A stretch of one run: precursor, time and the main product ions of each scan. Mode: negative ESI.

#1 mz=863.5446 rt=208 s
mz:60.921 ab:100
mz:67.057 ab:33
mz:213.015 ab:69
mz:312.897 ab:37
mz:461.563 ab:31
mz:587.836 ab:37
mz:701.769 ab:45

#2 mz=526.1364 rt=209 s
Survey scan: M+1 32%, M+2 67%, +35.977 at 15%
mz:60.925 ab:4
mz:125.872 ab:65
mz:126.880 ab:41
mz:141.868 ab:12
mz:155.883 ab:9
mz:157.863 ab:18
mz:159.879 ab:3
mz:168.891 ab:7
mz:183.878 ab:2
mz:453.106 ab:100

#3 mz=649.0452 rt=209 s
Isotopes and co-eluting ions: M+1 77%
mz:213.015 ab:3
mz:215.183 ab:13
mz:215.209 ab:6
mz:347.010 ab:2
mz:367.019 ab:2
mz:387.026 ab:2
mz:435.023 ab:20
mz:580.055 ab:2
mz:629.039 ab:3
mz:649.046 ab:100

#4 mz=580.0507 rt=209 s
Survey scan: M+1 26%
mz:60.925 ab:1
mz:60.928 ab:1
mz:78.958 ab:2
mz:367.035 ab:8
mz:417.345 ab:1
mz:491.044 ab:2
mz:559.035 ab:2
mz:560.046 ab:2
mz:567.206 ab:1
mz:580.050 ab:100

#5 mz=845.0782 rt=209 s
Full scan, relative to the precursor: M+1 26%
mz:60.921 ab:69
mz:259.890 ab:38
mz:264.932 ab:38
mz:702.660 ab:100
mz:845.071 ab:77

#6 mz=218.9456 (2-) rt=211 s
mz:60.831 ab:31
mz:160.842 ab:27
mz:170.987 ab:45
mz:174.990 ab:100
mz:178.992 ab:72
mz:190.992 ab:36
mz:198.982 ab:48
mz:199.001 ab:64
mz:215.367 ab:61
mz:215.394 ab:83

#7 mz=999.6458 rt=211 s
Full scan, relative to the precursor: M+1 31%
mz:281.249 ab:100
mz:416.673 ab:6
mz:478.290 ab:13
mz:703.407 ab:12

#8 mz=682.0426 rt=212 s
mz:78.958 ab:88
mz:80.052 ab:7
mz:143.010 ab:15
mz:213.015 ab:35
mz:219.018 ab:35
mz:285.127 ab:14
mz:453.033 ab:100
mz:650.046 ab:10
mz:653.304 ab:16
mz:682.040 ab:50

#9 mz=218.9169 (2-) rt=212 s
mz:132.990 ab:24
mz:154.992 ab:25
mz:160.842 ab:26
mz:170.987 ab:37
mz:174.989 ab:98
mz:175.038 ab:31
mz:178.993 ab:62
mz:190.991 ab:32
mz:198.981 ab:53
mz:199.000 ab:100

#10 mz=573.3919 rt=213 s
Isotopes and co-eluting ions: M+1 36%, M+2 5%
mz:78.958 ab:6
mz:224.069 ab:9
mz:242.081 ab:2
mz:278.200 ab:2
mz:288.293 ab:100
mz:513.370 ab:21

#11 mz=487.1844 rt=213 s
mz:73.040 ab:25
mz:78.958 ab:11
mz:140.011 ab:5
mz:196.037 ab:11
mz:219.020 ab:9
mz:259.107 ab:37
mz:288.293 ab:54
mz:289.296 ab:100
mz:290.299 ab:55
mz:487.182 ab:24

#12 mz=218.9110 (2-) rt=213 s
mz:60.574 ab:22
mz:132.990 ab:22
mz:160.842 ab:36
mz:170.987 ab:44
mz:174.990 ab:100
mz:175.037 ab:29
mz:178.993 ab:47
mz:190.992 ab:26
mz:198.982 ab:49
mz:199.000 ab:75

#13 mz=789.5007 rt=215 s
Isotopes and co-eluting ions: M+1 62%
mz:118.974 ab:13
mz:214.006 ab:12
mz:248.858 ab:13
mz:275.202 ab:100
mz:513.289 ab:21
mz:661.330 ab:15
mz:695.505 ab:14
mz:789.501 ab:77

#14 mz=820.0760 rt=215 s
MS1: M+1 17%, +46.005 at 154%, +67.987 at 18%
mz:60.768 ab:10
mz:60.771 ab:17
mz:65.369 ab:8
mz:121.592 ab:8
mz:215.756 ab:100
mz:307.612 ab:10
mz:471.977 ab:9
mz:820.074 ab:63

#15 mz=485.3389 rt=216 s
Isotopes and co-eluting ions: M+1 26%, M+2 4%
mz:78.958 ab:5
mz:140.011 ab:4
mz:196.038 ab:10
mz:214.049 ab:3
mz:288.293 ab:100
mz:485.340 ab:7

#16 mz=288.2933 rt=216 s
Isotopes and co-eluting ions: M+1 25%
mz:60.926 ab:1
mz:160.842 ab:1
mz:288.293 ab:100

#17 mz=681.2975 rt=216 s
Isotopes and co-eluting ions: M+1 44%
mz:78.958 ab:99
mz:143.011 ab:30
mz:213.015 ab:57
mz:216.760 ab:70
mz:285.127 ab:12
mz:452.039 ab:49
mz:453.034 ab:100
mz:650.053 ab:13
mz:653.305 ab:29
mz:681.299 ab:46

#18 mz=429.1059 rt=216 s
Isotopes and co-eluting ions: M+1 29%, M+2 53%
mz:125.872 ab:43
mz:126.880 ab:74
mz:127.870 ab:4
mz:128.878 ab:7
mz:157.863 ab:6
mz:215.988 ab:19
mz:301.704 ab:2
mz:408.993 ab:3
mz:420.289 ab:2
mz:429.106 ab:100

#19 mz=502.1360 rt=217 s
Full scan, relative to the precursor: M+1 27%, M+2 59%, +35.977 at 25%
mz:125.872 ab:41
mz:126.880 ab:19
mz:141.867 ab:8
mz:155.884 ab:5
mz:157.863 ab:10
mz:159.878 ab:2
mz:168.891 ab:6
mz:429.106 ab:100
mz:502.133 ab:3

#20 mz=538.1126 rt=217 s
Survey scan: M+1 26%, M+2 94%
mz:60.929 ab:12
mz:78.958 ab:12
mz:125.872 ab:47
mz:126.880 ab:17
mz:141.868 ab:15
mz:215.067 ab:100
mz:281.248 ab:11
mz:288.293 ab:29
mz:429.107 ab:100
mz:502.139 ab:10

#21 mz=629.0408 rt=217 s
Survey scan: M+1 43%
mz:61.988 ab:2
mz:129.989 ab:2
mz:160.842 ab:2
mz:407.660 ab:2
mz:416.023 ab:2
mz:459.751 ab:2
mz:505.317 ab:2
mz:581.178 ab:2
mz:609.024 ab:2
mz:629.039 ab:100

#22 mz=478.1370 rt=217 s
mz:78.958 ab:5
mz:125.872 ab:2
mz:140.011 ab:3
mz:196.038 ab:11
mz:214.048 ab:2
mz:281.249 ab:100
mz:405.107 ab:4

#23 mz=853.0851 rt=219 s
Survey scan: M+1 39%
mz:213.014 ab:24
mz:299.349 ab:14
mz:556.018 ab:17
mz:853.094 ab:100

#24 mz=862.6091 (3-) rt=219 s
mz:301.705 ab:100
mz:435.016 ab:56
mz:701.568 ab:60
mz:1363.649 ab:42

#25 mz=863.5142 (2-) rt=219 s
mz:301.654 ab:87
mz:390.377 ab:42
mz:392.824 ab:46
mz:435.021 ab:100
mz:580.050 ab:84
mz:650.045 ab:49
mz:701.620 ab:75
mz:1106.646 ab:53
mz:1133.674 ab:45
mz:1333.270 ab:49

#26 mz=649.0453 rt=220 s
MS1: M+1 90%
mz:213.015 ab:2
mz:215.181 ab:15
mz:215.208 ab:5
mz:347.013 ab:2
mz:356.843 ab:2
mz:435.023 ab:22
mz:585.174 ab:1
mz:612.033 ab:2
mz:629.041 ab:4
mz:649.046 ab:100

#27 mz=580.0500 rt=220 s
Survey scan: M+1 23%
mz:74.881 ab:1
mz:78.958 ab:1
mz:219.098 ab:3
mz:295.263 ab:1
mz:367.036 ab:8
mz:445.135 ab:1
mz:491.045 ab:2
mz:559.037 ab:1
mz:560.044 ab:2
mz:580.050 ab:100

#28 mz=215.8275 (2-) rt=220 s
mz:60.573 ab:3
mz:125.872 ab:100
mz:126.880 ab:9
mz:157.863 ab:28
mz:166.991 ab:3
mz:170.870 ab:5
mz:194.987 ab:4
mz:195.989 ab:3
mz:197.117 ab:5
mz:219.100 ab:12

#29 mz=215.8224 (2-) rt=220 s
mz:60.573 ab:4
mz:116.116 ab:3
mz:125.872 ab:100
mz:126.881 ab:10
mz:153.128 ab:3
mz:157.863 ab:30
mz:166.992 ab:3
mz:194.988 ab:5
mz:219.080 ab:9
mz:219.106 ab:4

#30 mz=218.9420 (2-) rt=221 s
mz:160.841 ab:100
mz:174.989 ab:82
mz:175.038 ab:25
mz:178.993 ab:50
mz:190.993 ab:20
mz:198.982 ab:32
mz:199.000 ab:52
mz:201.835 ab:24
mz:215.094 ab:98
mz:215.121 ab:46

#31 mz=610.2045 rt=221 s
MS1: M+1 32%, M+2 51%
mz:78.958 ab:28
mz:186.867 ab:25
mz:200.881 ab:100
mz:215.091 ab:98
mz:215.126 ab:30
mz:229.908 ab:26
mz:242.892 ab:30
mz:381.131 ab:30
mz:574.225 ab:52
mz:610.203 ab:19

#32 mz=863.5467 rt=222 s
mz:60.923 ab:100
mz:63.036 ab:39
mz:213.015 ab:70
mz:459.928 ab:39
mz:495.196 ab:35
mz:702.712 ab:66

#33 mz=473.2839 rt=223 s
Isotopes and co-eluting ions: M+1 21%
mz:60.924 ab:2
mz:60.927 ab:2
mz:65.055 ab:1
mz:125.872 ab:4
mz:127.869 ab:2
mz:157.862 ab:1
mz:205.160 ab:4
mz:428.096 ab:2
mz:457.250 ab:2
mz:473.284 ab:100

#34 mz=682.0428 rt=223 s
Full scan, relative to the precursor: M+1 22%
mz:60.925 ab:9
mz:78.958 ab:12
mz:143.011 ab:18
mz:162.072 ab:4
mz:213.014 ab:33
mz:239.010 ab:4
mz:301.710 ab:6
mz:453.033 ab:100
mz:650.055 ab:9
mz:682.043 ab:54

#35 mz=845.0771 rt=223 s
mz:215.937 ab:55
mz:215.963 ab:100
mz:302.216 ab:16
mz:570.800 ab:15
mz:845.074 ab:45

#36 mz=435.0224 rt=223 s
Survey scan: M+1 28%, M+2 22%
mz:78.958 ab:1
mz:152.995 ab:2
mz:215.931 ab:3
mz:215.958 ab:3
mz:327.006 ab:3
mz:347.011 ab:2
mz:374.987 ab:1
mz:395.006 ab:1
mz:415.020 ab:3
mz:435.023 ab:100

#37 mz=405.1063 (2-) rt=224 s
mz:60.773 ab:4
mz:125.872 ab:26
mz:126.880 ab:62
mz:157.863 ab:3
mz:215.728 ab:13
mz:215.754 ab:4
mz:301.654 ab:3
mz:365.002 ab:5
mz:385.010 ab:8
mz:405.107 ab:100

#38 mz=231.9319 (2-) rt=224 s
mz:99.925 ab:84
mz:100.933 ab:41
mz:115.920 ab:55
mz:116.928 ab:43
mz:127.869 ab:39
mz:129.936 ab:44
mz:143.951 ab:48
mz:175.942 ab:100
mz:186.934 ab:44
mz:187.942 ab:59

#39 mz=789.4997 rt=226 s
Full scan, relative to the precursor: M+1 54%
mz:60.926 ab:42
mz:275.203 ab:100
mz:389.039 ab:14
mz:638.727 ab:16
mz:697.538 ab:15
mz:701.661 ab:26
mz:789.503 ab:81

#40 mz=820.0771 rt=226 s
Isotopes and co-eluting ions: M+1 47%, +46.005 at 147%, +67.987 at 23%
mz:60.923 ab:40
mz:68.929 ab:13
mz:158.836 ab:13
mz:301.709 ab:32
mz:701.746 ab:27
mz:794.562 ab:16
mz:817.960 ab:19
mz:820.078 ab:100

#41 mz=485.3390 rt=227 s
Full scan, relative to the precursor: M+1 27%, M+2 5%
mz:78.958 ab:4
mz:140.011 ab:3
mz:196.038 ab:11
mz:288.293 ab:100
mz:485.341 ab:9

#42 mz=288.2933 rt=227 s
mz:57.969 ab:1
mz:75.073 ab:1
mz:160.842 ab:2
mz:215.934 ab:7
mz:240.989 ab:1
mz:248.997 ab:1
mz:267.993 ab:1
mz:268.983 ab:1
mz:288.293 ab:100

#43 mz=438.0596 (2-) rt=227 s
mz:160.842 ab:100
mz:162.839 ab:3
mz:219.029 ab:3
mz:403.090 ab:3
mz:438.060 ab:22

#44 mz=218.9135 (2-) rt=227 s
mz:160.842 ab:100
mz:170.987 ab:22
mz:174.990 ab:53
mz:178.994 ab:35
mz:190.992 ab:18
mz:198.982 ab:28
mz:199.000 ab:38
mz:201.835 ab:18
mz:215.442 ab:17
mz:215.467 ab:69

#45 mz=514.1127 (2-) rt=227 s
mz:60.815 ab:9
mz:78.958 ab:9
mz:125.872 ab:32
mz:126.880 ab:14
mz:157.862 ab:8
mz:215.450 ab:59
mz:288.293 ab:100
mz:289.295 ab:38
mz:405.106 ab:84
mz:478.135 ab:12

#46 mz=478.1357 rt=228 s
mz:78.958 ab:5
mz:125.872 ab:26
mz:126.880 ab:10
mz:140.011 ab:4
mz:141.867 ab:5
mz:157.862 ab:3
mz:168.891 ab:3
mz:196.038 ab:11
mz:281.249 ab:100
mz:405.106 ab:44

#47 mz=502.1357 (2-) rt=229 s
mz:60.830 ab:8
mz:125.872 ab:63
mz:126.880 ab:23
mz:141.868 ab:8
mz:157.863 ab:13
mz:168.892 ab:6
mz:215.397 ab:50
mz:223.839 ab:8
mz:301.703 ab:9
mz:429.106 ab:100

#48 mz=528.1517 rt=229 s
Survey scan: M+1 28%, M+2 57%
mz:125.872 ab:51
mz:126.880 ab:26
mz:127.869 ab:17
mz:128.877 ab:7
mz:141.867 ab:12
mz:155.884 ab:6
mz:157.862 ab:11
mz:168.891 ab:9
mz:218.990 ab:11
mz:455.121 ab:100

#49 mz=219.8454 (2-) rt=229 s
mz:125.872 ab:1
mz:129.866 ab:2
mz:159.893 ab:1
mz:160.842 ab:24
mz:166.866 ab:1
mz:184.876 ab:1
mz:201.835 ab:3
mz:201.879 ab:1
mz:202.887 ab:2
mz:219.845 ab:100

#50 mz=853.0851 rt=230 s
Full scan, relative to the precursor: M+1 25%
mz:105.881 ab:8
mz:145.076 ab:9
mz:212.272 ab:8
mz:213.015 ab:14
mz:215.900 ab:100
mz:312.977 ab:9
mz:362.842 ab:10
mz:436.681 ab:8
mz:467.832 ab:9
mz:853.093 ab:55

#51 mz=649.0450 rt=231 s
mz:213.014 ab:4
mz:215.180 ab:11
mz:215.206 ab:8
mz:347.014 ab:2
mz:367.017 ab:2
mz:387.026 ab:2
mz:435.023 ab:18
mz:580.052 ab:2
mz:629.039 ab:3
mz:649.046 ab:100

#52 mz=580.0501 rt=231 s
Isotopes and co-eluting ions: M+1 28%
mz:215.897 ab:1
mz:215.922 ab:8
mz:217.922 ab:1
mz:295.265 ab:2
mz:367.035 ab:10
mz:491.044 ab:1
mz:540.035 ab:1
mz:559.037 ab:2
mz:560.045 ab:1
mz:580.050 ab:100

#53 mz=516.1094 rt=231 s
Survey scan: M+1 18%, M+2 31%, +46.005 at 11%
mz:125.872 ab:23
mz:126.880 ab:8
mz:127.870 ab:35
mz:128.877 ab:13
mz:157.880 ab:9
mz:159.860 ab:7
mz:170.889 ab:8
mz:405.105 ab:41
mz:407.104 ab:100
mz:480.131 ab:13

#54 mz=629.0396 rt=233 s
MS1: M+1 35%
mz:69.040 ab:1
mz:160.841 ab:3
mz:219.029 ab:6
mz:347.012 ab:2
mz:521.023 ab:2
mz:609.030 ab:3
mz:629.040 ab:100

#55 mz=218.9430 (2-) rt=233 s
mz:129.866 ab:6
mz:160.842 ab:100
mz:170.987 ab:7
mz:174.989 ab:17
mz:175.037 ab:6
mz:178.993 ab:13
mz:190.992 ab:6
mz:198.983 ab:12
mz:199.000 ab:16
mz:201.835 ab:8

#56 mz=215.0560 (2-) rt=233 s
mz:125.872 ab:100
mz:128.996 ab:11
mz:153.128 ab:9
mz:157.862 ab:26
mz:159.042 ab:7
mz:166.992 ab:21
mz:182.859 ab:38
mz:194.987 ab:31
mz:195.007 ab:8
mz:219.122 ab:13

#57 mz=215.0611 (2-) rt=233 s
mz:125.872 ab:100
mz:126.880 ab:7
mz:128.995 ab:10
mz:153.129 ab:8
mz:157.862 ab:21
mz:159.042 ab:8
mz:166.992 ab:22
mz:182.859 ab:34
mz:194.987 ab:34
mz:195.007 ab:10

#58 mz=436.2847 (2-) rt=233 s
mz:78.958 ab:56
mz:99.924 ab:6
mz:140.011 ab:37
mz:152.994 ab:6
mz:158.846 ab:100
mz:196.038 ab:56
mz:215.919 ab:8
mz:215.945 ab:17
mz:239.238 ab:37
mz:436.284 ab:70

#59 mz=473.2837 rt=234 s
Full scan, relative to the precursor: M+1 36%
mz:60.926 ab:2
mz:102.942 ab:1
mz:125.872 ab:1
mz:129.093 ab:1
mz:157.862 ab:1
mz:165.879 ab:1
mz:178.052 ab:1
mz:205.161 ab:5
mz:457.251 ab:2
mz:473.284 ab:100

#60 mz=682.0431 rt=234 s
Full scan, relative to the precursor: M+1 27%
mz:60.925 ab:5
mz:60.932 ab:5
mz:78.958 ab:12
mz:128.877 ab:8
mz:143.011 ab:25
mz:213.014 ab:46
mz:405.088 ab:12
mz:453.033 ab:100
mz:650.057 ab:8
mz:682.039 ab:45

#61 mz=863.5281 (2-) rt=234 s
mz:213.014 ab:31
mz:219.098 ab:97
mz:240.528 ab:31
mz:367.012 ab:33
mz:435.019 ab:100
mz:439.837 ab:29
mz:460.321 ab:28
mz:475.436 ab:28
mz:580.048 ab:27
mz:650.056 ab:40

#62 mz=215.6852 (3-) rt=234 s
mz:122.894 ab:2
mz:125.872 ab:100
mz:126.880 ab:4
mz:157.862 ab:24
mz:159.043 ab:2
mz:166.993 ab:5
mz:170.871 ab:4
mz:182.860 ab:2
mz:194.987 ab:9
mz:219.103 ab:7

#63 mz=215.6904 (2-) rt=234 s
mz:60.573 ab:3
mz:122.893 ab:3
mz:125.872 ab:100
mz:126.880 ab:7
mz:157.862 ab:28
mz:166.992 ab:4
mz:170.871 ab:4
mz:194.987 ab:7
mz:197.118 ab:3
mz:219.103 ab:4

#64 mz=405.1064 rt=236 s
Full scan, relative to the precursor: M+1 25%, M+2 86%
mz:125.872 ab:25
mz:126.880 ab:59
mz:127.870 ab:6
mz:128.877 ab:10
mz:157.862 ab:4
mz:269.249 ab:1
mz:279.234 ab:3
mz:364.985 ab:4
mz:385.004 ab:4
mz:405.106 ab:100

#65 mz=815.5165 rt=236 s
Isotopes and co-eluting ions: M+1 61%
mz:257.229 ab:20
mz:301.219 ab:79
mz:301.702 ab:20
mz:513.288 ab:25
mz:782.494 ab:17
mz:783.804 ab:19
mz:815.519 ab:100

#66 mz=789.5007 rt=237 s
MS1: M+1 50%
mz:60.926 ab:22
mz:181.879 ab:9
mz:259.073 ab:9
mz:275.202 ab:100
mz:386.403 ab:10
mz:513.291 ab:20
mz:702.341 ab:15
mz:727.046 ab:9
mz:789.500 ab:85

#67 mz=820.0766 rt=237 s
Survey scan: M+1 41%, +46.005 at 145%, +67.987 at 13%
mz:60.925 ab:33
mz:86.053 ab:17
mz:168.834 ab:14
mz:314.865 ab:15
mz:820.076 ab:100

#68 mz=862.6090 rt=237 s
mz:150.129 ab:11
mz:213.015 ab:22
mz:215.842 ab:32
mz:215.868 ab:100
mz:291.725 ab:12

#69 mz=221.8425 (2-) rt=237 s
mz:127.869 ab:1
mz:162.839 ab:41
mz:176.837 ab:2
mz:203.831 ab:2
mz:204.884 ab:1
mz:218.921 ab:1
mz:221.842 ab:100

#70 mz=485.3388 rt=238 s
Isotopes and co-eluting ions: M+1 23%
mz:78.958 ab:5
mz:96.959 ab:3
mz:140.011 ab:4
mz:196.038 ab:11
mz:214.050 ab:3
mz:288.293 ab:100
mz:301.702 ab:2

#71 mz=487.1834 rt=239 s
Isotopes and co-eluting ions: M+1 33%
mz:73.040 ab:63
mz:173.059 ab:8
mz:219.012 ab:16
mz:259.107 ab:100
mz:288.293 ab:10
mz:289.296 ab:12
mz:290.299 ab:10
mz:380.995 ab:5
mz:446.994 ab:7
mz:487.183 ab:66

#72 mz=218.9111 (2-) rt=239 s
mz:60.926 ab:8
mz:160.842 ab:100
mz:170.987 ab:10
mz:174.990 ab:24
mz:175.037 ab:8
mz:178.992 ab:14
mz:190.991 ab:11
mz:198.982 ab:12
mz:199.000 ab:18
mz:201.835 ab:15

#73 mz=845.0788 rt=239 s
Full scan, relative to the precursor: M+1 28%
mz:60.922 ab:82
mz:96.859 ab:39
mz:180.891 ab:37
mz:193.972 ab:41
mz:273.004 ab:36
mz:299.120 ab:42
mz:440.705 ab:38
mz:701.837 ab:57
mz:701.960 ab:63
mz:845.080 ab:100

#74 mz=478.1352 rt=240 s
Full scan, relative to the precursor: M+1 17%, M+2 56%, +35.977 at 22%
mz:125.872 ab:34
mz:126.880 ab:17
mz:140.011 ab:4
mz:141.868 ab:5
mz:157.862 ab:10
mz:168.892 ab:6
mz:196.038 ab:9
mz:218.994 ab:6
mz:281.249 ab:100
mz:405.106 ab:72

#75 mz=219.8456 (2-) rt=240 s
mz:125.872 ab:1
mz:129.867 ab:1
mz:160.842 ab:33
mz:184.876 ab:1
mz:201.834 ab:2
mz:201.880 ab:1
mz:202.888 ab:2
mz:219.845 ab:100

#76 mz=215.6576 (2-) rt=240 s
mz:60.829 ab:3
mz:125.872 ab:100
mz:126.880 ab:7
mz:128.995 ab:2
mz:153.127 ab:3
mz:157.863 ab:32
mz:159.043 ab:3
mz:166.992 ab:4
mz:170.870 ab:4
mz:194.987 ab:7

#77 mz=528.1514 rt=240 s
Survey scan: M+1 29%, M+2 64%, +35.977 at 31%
mz:125.872 ab:57
mz:126.880 ab:31
mz:127.869 ab:7
mz:141.868 ab:9
mz:155.883 ab:9
mz:157.863 ab:15
mz:159.878 ab:4
mz:168.891 ab:8
mz:215.270 ab:19
mz:455.122 ab:100

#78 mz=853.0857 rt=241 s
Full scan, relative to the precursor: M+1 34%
mz:78.918 ab:13
mz:93.986 ab:13
mz:120.005 ab:15
mz:123.967 ab:15
mz:213.015 ab:19
mz:225.970 ab:14
mz:272.955 ab:13
mz:521.156 ab:18
mz:853.084 ab:100

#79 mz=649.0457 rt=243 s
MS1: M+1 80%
mz:213.014 ab:3
mz:215.892 ab:11
mz:215.917 ab:2
mz:347.013 ab:3
mz:367.020 ab:1
mz:368.028 ab:2
mz:387.024 ab:2
mz:435.022 ab:19
mz:629.037 ab:3
mz:649.046 ab:100

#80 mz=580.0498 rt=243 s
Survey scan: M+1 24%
mz:61.952 ab:1
mz:153.054 ab:1
mz:215.749 ab:6
mz:215.776 ab:3
mz:295.265 ab:2
mz:367.035 ab:9
mz:491.045 ab:2
mz:559.036 ab:2
mz:560.041 ab:2
mz:580.050 ab:100

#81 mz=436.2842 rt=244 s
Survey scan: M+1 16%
mz:78.958 ab:78
mz:140.011 ab:50
mz:152.995 ab:9
mz:158.846 ab:100
mz:196.038 ab:73
mz:215.051 ab:22
mz:215.077 ab:11
mz:239.238 ab:48
mz:375.231 ab:9
mz:436.284 ab:94

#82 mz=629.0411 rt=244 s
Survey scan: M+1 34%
mz:60.921 ab:2
mz:60.924 ab:4
mz:160.842 ab:2
mz:162.838 ab:2
mz:215.074 ab:19
mz:215.101 ab:6
mz:301.702 ab:4
mz:416.032 ab:2
mz:609.029 ab:3
mz:629.040 ab:100

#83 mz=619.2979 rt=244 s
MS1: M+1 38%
mz:78.958 ab:60
mz:165.112 ab:6
mz:205.159 ab:11
mz:219.113 ab:18
mz:267.116 ab:23
mz:351.173 ab:66
mz:402.303 ab:5
mz:519.719 ab:6
mz:520.654 ab:5
mz:619.298 ab:100

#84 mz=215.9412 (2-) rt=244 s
mz:60.605 ab:3
mz:122.894 ab:2
mz:125.872 ab:100
mz:126.881 ab:9
mz:157.862 ab:30
mz:170.870 ab:5
mz:172.993 ab:4
mz:184.859 ab:2
mz:218.137 ab:8

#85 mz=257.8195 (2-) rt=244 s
mz:218.132 ab:3
mz:219.845 ab:47
mz:221.842 ab:100
mz:257.820 ab:2

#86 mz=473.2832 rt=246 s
mz:60.924 ab:4
mz:60.928 ab:3
mz:144.870 ab:2
mz:162.840 ab:2
mz:162.892 ab:3
mz:205.159 ab:6
mz:392.978 ab:2
mz:432.991 ab:3
mz:457.252 ab:3
mz:473.283 ab:100

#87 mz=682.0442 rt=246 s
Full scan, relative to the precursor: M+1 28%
mz:92.994 ab:3
mz:143.011 ab:18
mz:169.169 ab:4
mz:213.014 ab:30
mz:229.009 ab:4
mz:261.126 ab:4
mz:453.034 ab:100
mz:650.053 ab:9
mz:662.535 ab:3
mz:682.042 ab:54

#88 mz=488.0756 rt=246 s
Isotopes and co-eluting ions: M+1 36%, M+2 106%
mz:73.040 ab:3
mz:125.872 ab:3
mz:160.842 ab:100
mz:217.034 ab:5
mz:259.107 ab:3
mz:453.103 ab:3
mz:488.077 ab:21

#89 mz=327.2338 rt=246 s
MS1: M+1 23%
mz:59.013 ab:32
mz:217.023 ab:27
mz:229.196 ab:10
mz:278.988 ab:5
mz:283.244 ab:45
mz:286.992 ab:19
mz:307.001 ab:46
mz:308.003 ab:7
mz:309.245 ab:10
mz:327.231 ab:100

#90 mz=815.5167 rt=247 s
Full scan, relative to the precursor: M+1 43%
mz:203.179 ab:10
mz:257.228 ab:34
mz:299.261 ab:9
mz:301.218 ab:78
mz:314.284 ab:10
mz:513.290 ab:26
mz:815.517 ab:100

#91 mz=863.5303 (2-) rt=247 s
mz:210.620 ab:19
mz:218.172 ab:100
mz:293.731 ab:21
mz:387.025 ab:19
mz:435.020 ab:72
mz:580.044 ab:33
mz:637.552 ab:17
mz:649.046 ab:22
mz:938.355 ab:22
mz:1121.205 ab:22

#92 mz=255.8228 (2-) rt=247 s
mz:219.845 ab:100

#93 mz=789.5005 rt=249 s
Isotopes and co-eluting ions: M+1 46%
mz:60.925 ab:12
mz:60.929 ab:5
mz:96.959 ab:7
mz:218.034 ab:4
mz:231.214 ab:7
mz:275.202 ab:100
mz:335.220 ab:5
mz:513.290 ab:16
mz:701.652 ab:8
mz:789.499 ab:65

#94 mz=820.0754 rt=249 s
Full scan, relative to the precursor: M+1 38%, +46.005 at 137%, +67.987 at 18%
mz:59.070 ab:11
mz:63.054 ab:11
mz:137.160 ab:11
mz:218.927 ab:37
mz:218.952 ab:21
mz:434.306 ab:13
mz:559.859 ab:12
mz:820.080 ab:100

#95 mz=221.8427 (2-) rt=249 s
mz:60.926 ab:1
mz:154.992 ab:1
mz:162.839 ab:27
mz:176.837 ab:2
mz:201.880 ab:1
mz:202.886 ab:1
mz:203.832 ab:2
mz:204.883 ab:1
mz:219.846 ab:1
mz:221.843 ab:100

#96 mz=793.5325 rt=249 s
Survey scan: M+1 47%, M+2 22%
mz:252.805 ab:10
mz:267.895 ab:9
mz:277.218 ab:14
mz:279.234 ab:100
mz:301.705 ab:15
mz:337.267 ab:8
mz:513.289 ab:12
mz:793.537 ab:55

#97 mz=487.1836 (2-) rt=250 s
mz:73.040 ab:14
mz:125.872 ab:3
mz:158.847 ab:9
mz:158.950 ab:2
mz:160.842 ab:100
mz:173.057 ab:2
mz:219.101 ab:5
mz:259.107 ab:20
mz:453.106 ab:3
mz:487.184 ab:15

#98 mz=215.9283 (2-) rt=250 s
mz:125.872 ab:100
mz:126.881 ab:9
mz:157.863 ab:27
mz:170.870 ab:4
mz:172.992 ab:4
mz:219.085 ab:4

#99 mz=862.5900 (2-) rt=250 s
mz:60.574 ab:31
mz:62.761 ab:22
mz:63.763 ab:20
mz:117.528 ab:25
mz:202.371 ab:21
mz:213.015 ab:29
mz:219.095 ab:100
mz:301.658 ab:24
mz:496.355 ab:23
mz:595.259 ab:22

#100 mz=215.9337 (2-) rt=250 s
mz:125.872 ab:100
mz:126.880 ab:8
mz:157.863 ab:31
mz:170.870 ab:3
mz:172.992 ab:3
mz:219.084 ab:7

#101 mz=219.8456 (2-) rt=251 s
mz:129.867 ab:2
mz:159.894 ab:1
mz:160.842 ab:18
mz:184.876 ab:1
mz:201.835 ab:1
mz:201.879 ab:1
mz:202.887 ab:2
mz:215.383 ab:2
mz:215.409 ab:1
mz:219.845 ab:100

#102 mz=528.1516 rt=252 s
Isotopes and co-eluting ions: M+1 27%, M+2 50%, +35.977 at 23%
mz:60.927 ab:6
mz:125.872 ab:58
mz:126.880 ab:32
mz:141.868 ab:14
mz:155.884 ab:8
mz:157.863 ab:12
mz:160.841 ab:4
mz:168.891 ab:8
mz:455.122 ab:100
mz:528.148 ab:4

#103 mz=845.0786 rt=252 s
mz:60.789 ab:17
mz:79.484 ab:9
mz:123.016 ab:10
mz:128.178 ab:9
mz:207.587 ab:11
mz:215.612 ab:100
mz:215.638 ab:15
mz:316.414 ab:9
mz:845.073 ab:17

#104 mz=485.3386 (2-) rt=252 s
mz:60.805 ab:4
mz:60.808 ab:5
mz:78.958 ab:4
mz:96.959 ab:5
mz:140.011 ab:5
mz:158.846 ab:42
mz:196.038 ab:12
mz:215.503 ab:27
mz:215.528 ab:9
mz:288.293 ab:100

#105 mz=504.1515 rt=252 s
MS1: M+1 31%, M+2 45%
mz:125.873 ab:60
mz:126.880 ab:34
mz:128.877 ab:6
mz:141.867 ab:8
mz:155.883 ab:8
mz:157.862 ab:10
mz:162.839 ab:7
mz:168.891 ab:9
mz:307.265 ab:8
mz:431.122 ab:100

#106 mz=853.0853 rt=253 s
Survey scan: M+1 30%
mz:61.979 ab:14
mz:213.014 ab:30
mz:301.702 ab:25
mz:378.711 ab:14
mz:642.757 ab:14
mz:761.770 ab:15
mz:853.094 ab:100

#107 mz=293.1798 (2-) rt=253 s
mz:60.868 ab:2
mz:92.995 ab:1
mz:96.959 ab:54
mz:215.211 ab:3
mz:215.238 ab:9
mz:244.984 ab:1
mz:252.990 ab:3
mz:273.000 ab:4
mz:293.180 ab:100

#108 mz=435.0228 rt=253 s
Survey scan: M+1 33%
mz:78.958 ab:1
mz:152.995 ab:1
mz:215.939 ab:5
mz:307.000 ab:1
mz:327.008 ab:3
mz:347.012 ab:3
mz:374.988 ab:1
mz:395.008 ab:1
mz:415.015 ab:2
mz:435.023 ab:100

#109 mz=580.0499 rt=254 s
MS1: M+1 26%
mz:60.925 ab:1
mz:60.928 ab:1
mz:295.265 ab:2
mz:367.036 ab:9
mz:452.028 ab:1
mz:471.025 ab:1
mz:491.044 ab:1
mz:559.035 ab:2
mz:560.044 ab:2
mz:580.050 ab:100

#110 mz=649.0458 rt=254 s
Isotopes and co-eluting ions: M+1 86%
mz:213.015 ab:3
mz:219.100 ab:3
mz:219.126 ab:5
mz:347.012 ab:2
mz:387.026 ab:2
mz:435.022 ab:20
mz:521.021 ab:3
mz:580.054 ab:2
mz:629.036 ab:3
mz:649.046 ab:100

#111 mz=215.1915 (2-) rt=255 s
mz:122.893 ab:5
mz:125.872 ab:100
mz:126.880 ab:8
mz:128.995 ab:6
mz:157.863 ab:28
mz:166.992 ab:12
mz:182.859 ab:10
mz:194.987 ab:18
mz:197.118 ab:7
mz:219.119 ab:10

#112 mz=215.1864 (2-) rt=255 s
mz:116.995 ab:5
mz:122.893 ab:6
mz:125.872 ab:100
mz:126.881 ab:9
mz:128.995 ab:7
mz:157.862 ab:28
mz:166.992 ab:14
mz:182.859 ab:10
mz:194.988 ab:21
mz:195.006 ab:5

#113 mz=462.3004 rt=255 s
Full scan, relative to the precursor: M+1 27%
mz:78.958 ab:79
mz:140.011 ab:48
mz:152.995 ab:8
mz:158.846 ab:24
mz:160.842 ab:47
mz:196.038 ab:70
mz:215.760 ab:36
mz:265.255 ab:32
mz:401.247 ab:8
mz:462.300 ab:100

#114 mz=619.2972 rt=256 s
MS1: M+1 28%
mz:60.929 ab:13
mz:78.958 ab:53
mz:132.879 ab:5
mz:205.159 ab:9
mz:215.062 ab:73
mz:255.966 ab:4
mz:267.117 ab:17
mz:301.700 ab:9
mz:351.174 ab:66
mz:619.297 ab:100

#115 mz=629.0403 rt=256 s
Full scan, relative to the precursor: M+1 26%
mz:78.958 ab:2
mz:212.066 ab:1
mz:219.016 ab:6
mz:446.454 ab:1
mz:461.003 ab:2
mz:609.030 ab:2
mz:629.039 ab:100

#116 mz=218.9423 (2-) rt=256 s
mz:160.842 ab:100
mz:170.987 ab:10
mz:174.990 ab:26
mz:175.037 ab:9
mz:178.992 ab:16
mz:190.992 ab:8
mz:198.981 ab:13
mz:198.999 ab:20
mz:201.836 ab:17
mz:215.743 ab:27

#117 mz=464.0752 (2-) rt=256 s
mz:60.774 ab:3
mz:78.958 ab:5
mz:140.011 ab:4
mz:160.842 ab:100
mz:162.839 ab:11
mz:215.743 ab:13
mz:429.108 ab:3
mz:464.075 ab:27

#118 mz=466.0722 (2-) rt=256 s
mz:78.958 ab:7
mz:125.873 ab:12
mz:126.880 ab:5
mz:160.842 ab:4
mz:162.839 ab:100
mz:196.038 ab:10
mz:215.726 ab:16
mz:269.249 ab:85
mz:393.107 ab:21
mz:466.073 ab:23

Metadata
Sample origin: Danio rerio
Instrument: Thermo Q Exactive HF-X Orbitrap
Study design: Lipidomics of skeletal muscle from zebrafish lacking Tango2, a gene mutated in human episodic rhabdomyolysis, compared with wild-type siblings. The study asks how Tango2 deficiency alters glycerolipid composition at the basal state.
Sample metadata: time: 4 weeks; material: muscle; method: reversed phase C18, positive/negative switching, lipidomics; genotype: wild type; chromatography: Reversed phase; ACQUITY UPLC BEH C18 (100 x 2.1mm,1.7um)
Project: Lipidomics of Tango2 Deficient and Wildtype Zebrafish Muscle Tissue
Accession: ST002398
